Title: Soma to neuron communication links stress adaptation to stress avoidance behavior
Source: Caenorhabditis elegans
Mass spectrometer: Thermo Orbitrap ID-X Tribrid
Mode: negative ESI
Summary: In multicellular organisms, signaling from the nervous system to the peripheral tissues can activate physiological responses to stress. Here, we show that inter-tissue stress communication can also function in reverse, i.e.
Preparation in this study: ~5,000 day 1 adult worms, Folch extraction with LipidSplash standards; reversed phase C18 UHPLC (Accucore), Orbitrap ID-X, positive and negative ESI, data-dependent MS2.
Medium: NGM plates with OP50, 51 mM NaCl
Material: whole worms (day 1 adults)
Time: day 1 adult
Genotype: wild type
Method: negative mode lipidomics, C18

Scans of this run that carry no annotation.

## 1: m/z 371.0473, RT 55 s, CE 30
Peak m/z: 59.0137 293.0281 293.0702 353.0365
Int.: 178 46 1000 369

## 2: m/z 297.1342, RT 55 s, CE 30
Peak m/z: 59.0139
Int.: 1000

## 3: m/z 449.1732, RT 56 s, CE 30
Peak m/z: 59.0140 61.9883 132.1381 143.9707 228.2446 323.7493
Int.: 1000 705 540 619 599 618

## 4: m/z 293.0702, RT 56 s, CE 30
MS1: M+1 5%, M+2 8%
Peak m/z: 58.9864 147.8244 193.1605 221.1545 236.1055 249.1853 293.0703
Int.: 6 7 32 30 32 12 1000

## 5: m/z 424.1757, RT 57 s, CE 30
Peak m/z: 61.9883 112.9859 123.9878
Int.: 1000 429 347

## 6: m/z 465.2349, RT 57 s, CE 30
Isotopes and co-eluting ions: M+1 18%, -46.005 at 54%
Peak m/z: 59.0140 87.0091 101.9515 186.0228 259.7403 465.2342
Int.: 255 314 159 161 163 1000

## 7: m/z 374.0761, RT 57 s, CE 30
Peak m/z: 59.0140 61.9884 150.9889 225.0080 226.0079 255.8792 357.0141 358.0146 359.0127 359.9915
Int.: 61 260 50 137 180 31 39 1000 62 32

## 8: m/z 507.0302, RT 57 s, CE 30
Peak m/z: 98.1299 112.9859 167.9425 213.9241 273.7227 284.9741 291.1980 309.2074
Int.: 72 86 69 67 74 1000 93 103

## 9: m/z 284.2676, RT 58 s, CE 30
Peak m/z: 59.0138 121.0301 284.2680
Int.: 768 112 1000

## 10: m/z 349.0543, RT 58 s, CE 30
Peak m/z: 59.0138 78.6695 112.7101 149.5000 215.9103
Int.: 1000 372 322 285 351

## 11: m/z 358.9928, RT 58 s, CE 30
Peak m/z: 59.0139 87.0090 283.8701 343.9630
Int.: 1000 174 122 387

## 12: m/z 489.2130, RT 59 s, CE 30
Peak m/z: 59.0140 149.0611 231.0852 267.9867
Int.: 1000 756 266 322

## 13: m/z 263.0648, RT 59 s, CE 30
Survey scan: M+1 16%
Peak m/z: 59.0139 116.0501 263.0659
Int.: 167 577 1000

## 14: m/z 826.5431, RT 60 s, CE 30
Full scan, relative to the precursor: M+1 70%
Peak m/z: 100.8066 246.0023 257.7109 638.8807
Int.: 905 889 903 1000

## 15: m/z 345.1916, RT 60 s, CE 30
Peak m/z: 59.0137 63.9492 87.0087 229.1986
Int.: 1000 113 305 104

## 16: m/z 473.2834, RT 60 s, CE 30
Peak m/z: 59.0139
Int.: 1000

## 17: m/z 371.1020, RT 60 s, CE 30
Peak m/z: 53.9390 59.0138 65.0749 293.0696 353.0372
Int.: 97 536 101 1000 946

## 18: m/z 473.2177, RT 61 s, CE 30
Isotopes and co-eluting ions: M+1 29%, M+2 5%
Peak m/z: 59.0139
Int.: 1000

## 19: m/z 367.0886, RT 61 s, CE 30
Peak m/z: 59.0138 67.9045 78.9124 333.8027 351.0589 367.0889
Int.: 82 34 30 37 157 1000

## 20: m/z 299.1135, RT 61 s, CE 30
Peak m/z: 59.0137 99.0443 150.9883 155.9406 208.9760 217.0025 281.0168 282.9951 283.9964
Int.: 167 35 65 42 45 242 43 1000 45

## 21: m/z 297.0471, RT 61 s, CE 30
Peak m/z: 59.0137 163.0339 177.0498 226.2648 297.0485
Int.: 358 1000 316 249 886

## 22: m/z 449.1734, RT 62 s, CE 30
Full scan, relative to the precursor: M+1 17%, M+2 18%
Peak m/z: 57.0350 59.0139 61.9882 87.0090 108.9298 257.0014
Int.: 679 931 1000 626 499 468

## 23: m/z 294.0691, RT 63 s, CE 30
Peak m/z: 116.0369 137.8647 193.1599 194.1638 221.1540 221.9042 222.1573 236.1060 237.1087 243.7234 249.1860 250.1914 294.0714
Int.: 41 45 123 90 181 43 59 157 93 45 51 80 1000

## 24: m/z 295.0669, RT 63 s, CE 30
Peak m/z: 59.0139 199.9877 213.1499 222.1565 295.0687
Int.: 135 60 87 73 1000

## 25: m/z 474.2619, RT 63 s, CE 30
Peak m/z: 59.0138 60.0171 474.2687
Int.: 1000 84 39

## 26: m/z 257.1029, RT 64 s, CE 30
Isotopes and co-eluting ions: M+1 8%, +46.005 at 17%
Peak m/z: 59.0137 87.0088 153.0924 203.9152 213.1144 238.0652 239.1651 257.1063
Int.: 212 299 189 178 320 200 185 1000

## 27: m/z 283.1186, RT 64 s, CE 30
Peak m/z: 57.0347 59.0136 81.0340 83.0501 201.0259 239.1675
Int.: 289 667 288 460 1000 312

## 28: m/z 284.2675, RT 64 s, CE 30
Peak m/z: 59.0139 118.8549 134.9131 197.0341 284.2677
Int.: 370 99 96 105 1000

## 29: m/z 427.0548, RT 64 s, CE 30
Peak m/z: 59.0139 61.9878 134.8619 206.0638 367.0893 427.0564
Int.: 552 95 89 115 142 1000

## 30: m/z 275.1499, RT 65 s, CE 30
Peak m/z: 59.0139 71.0502 87.0091 275.1528
Int.: 1000 257 414 589

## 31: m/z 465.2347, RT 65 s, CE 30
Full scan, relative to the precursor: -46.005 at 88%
Peak m/z: 50.3773 59.0138 70.3933 87.0091 96.2155 99.5838 151.4927 189.4901 301.9685
Int.: 615 922 534 1000 638 610 649 670 615

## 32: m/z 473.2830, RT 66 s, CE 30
Peak m/z: 59.0139
Int.: 1000

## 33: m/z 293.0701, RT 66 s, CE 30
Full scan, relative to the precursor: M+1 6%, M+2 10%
Peak m/z: 59.0137 174.8340 193.1597 194.1635 203.8606 221.1539 222.1582 234.1050 236.1042 237.1082 249.1872 250.1889
Int.: 344 181 724 419 191 1000 628 267 833 620 371 302

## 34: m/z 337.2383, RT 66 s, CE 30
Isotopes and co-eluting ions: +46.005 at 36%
Peak m/z: 61.9883 255.2327 301.9614 337.2408
Int.: 248 204 190 1000

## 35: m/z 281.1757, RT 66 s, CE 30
Peak m/z: 59.0137 63.9435 126.0649 237.1880
Int.: 1000 770 858 914

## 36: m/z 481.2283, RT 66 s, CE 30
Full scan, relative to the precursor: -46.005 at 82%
Peak m/z: 61.9885 87.0084 157.0460 293.8701 327.8857 360.1829
Int.: 1000 838 873 660 674 804

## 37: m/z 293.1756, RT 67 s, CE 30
Peak m/z: 59.0138 71.0137 81.0355 95.0770 143.9848 153.0856 192.1149 193.1598 220.1476 221.1545 233.1032 236.1055 249.1860 277.0380 293.1771
Int.: 559 107 37 36 42 41 107 929 266 1000 370 999 453 61 671

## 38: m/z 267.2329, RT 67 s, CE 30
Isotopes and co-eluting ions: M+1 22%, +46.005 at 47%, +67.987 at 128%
Peak m/z: 87.0085 136.9217 233.9110 267.2331
Int.: 68 62 55 1000

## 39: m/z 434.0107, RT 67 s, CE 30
Peak m/z: 59.0138 284.9747 285.9743 374.2448 434.0111
Int.: 90 56 90 1000 71

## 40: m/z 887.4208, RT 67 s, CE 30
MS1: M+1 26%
Peak m/z: 102.2425 223.4449 543.9488 621.2801 631.3968
Int.: 869 848 1000 878 921

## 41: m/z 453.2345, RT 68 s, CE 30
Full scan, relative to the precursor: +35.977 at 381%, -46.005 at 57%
Peak m/z: 57.0346 59.0140 61.9883 406.1257
Int.: 587 1000 672 315

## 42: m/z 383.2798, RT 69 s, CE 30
Peak m/z: 59.0139 61.9888 65.0591 383.2778
Int.: 216 212 184 1000

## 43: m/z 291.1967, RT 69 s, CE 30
Peak m/z: 59.0140
Int.: 1000

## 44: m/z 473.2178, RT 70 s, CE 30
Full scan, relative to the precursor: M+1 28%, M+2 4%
Peak m/z: 59.0139
Int.: 1000

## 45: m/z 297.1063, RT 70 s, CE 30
Peak m/z: 55.0723 59.0137 121.0293 163.0342 177.0509
Int.: 320 617 991 1000 517

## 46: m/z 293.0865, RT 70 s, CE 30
Peak m/z: 59.0138 193.1597 217.0746 221.1553 233.1035 236.1058 249.1866
Int.: 1000 206 31 113 768 124 87

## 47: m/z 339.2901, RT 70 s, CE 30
Peak m/z: 59.0139 163.0343 339.2947
Int.: 107 353 1000

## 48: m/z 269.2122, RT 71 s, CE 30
Peak m/z: 72.9934 269.2128
Int.: 142 1000

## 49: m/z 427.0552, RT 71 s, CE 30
Peak m/z: 59.0139 64.9560 205.1592 367.0909 405.3870 427.0557
Int.: 686 100 587 361 111 1000

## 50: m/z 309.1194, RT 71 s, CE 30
Peak m/z: 59.0138 249.0974 291.0909 291.1961 293.0710
Int.: 1000 175 479 93 39

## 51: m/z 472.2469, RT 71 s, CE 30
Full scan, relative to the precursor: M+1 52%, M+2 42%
Peak m/z: 59.0139 472.2469
Int.: 1000 41

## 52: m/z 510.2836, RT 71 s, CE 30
Peak m/z: 61.9883 96.9695 140.0121 211.1357 255.2337 284.9746 295.2277 358.9934 418.9603 433.0076 492.9785
Int.: 243 88 114 97 68 239 1000 108 128 106 435

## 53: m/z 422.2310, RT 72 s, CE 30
Peak m/z: 61.9884 80.9653 152.9967 258.2432 422.2281
Int.: 272 517 260 180 1000

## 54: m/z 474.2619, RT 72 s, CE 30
Peak m/z: 59.0139 60.0171
Int.: 1000 86

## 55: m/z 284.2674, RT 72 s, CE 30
Peak m/z: 59.0138 84.9880 87.0087 284.2674
Int.: 272 87 102 1000

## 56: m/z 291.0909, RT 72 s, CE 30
Peak m/z: 59.0138 233.8063 291.0910
Int.: 655 218 1000

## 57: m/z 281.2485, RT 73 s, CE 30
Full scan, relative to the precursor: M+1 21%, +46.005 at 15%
Peak m/z: 100.6653 281.2486
Int.: 15 1000

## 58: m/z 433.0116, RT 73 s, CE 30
Peak m/z: 59.0138 87.0087 284.9742 285.9750 342.9646 416.9797 433.0122
Int.: 97 33 1000 33 35 98 417

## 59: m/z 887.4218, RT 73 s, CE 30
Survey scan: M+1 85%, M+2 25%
Peak m/z: 124.3618 165.2761 184.6326 259.6999 332.5218
Int.: 946 1000 848 806 971

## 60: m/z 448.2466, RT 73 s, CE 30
Peak m/z: 57.0348 59.0138 61.9883 78.9589 87.0085 152.9953 171.0059 187.9003 225.0077 226.0086 374.2112 430.0515 448.2470
Int.: 26 55 731 91 36 203 208 27 109 96 67 33 1000

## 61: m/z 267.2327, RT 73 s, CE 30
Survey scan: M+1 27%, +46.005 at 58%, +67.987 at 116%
Peak m/z: 141.9854 267.2326
Int.: 38 1000

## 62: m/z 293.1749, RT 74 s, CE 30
Peak m/z: 59.0138 193.1599 217.0729 233.1034 234.1053 249.1863 293.1774
Int.: 1000 35 44 805 40 33 128

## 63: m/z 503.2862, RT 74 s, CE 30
Peak m/z: 59.0136 87.0090 89.0245 212.2094 472.5602
Int.: 736 460 1000 332 325
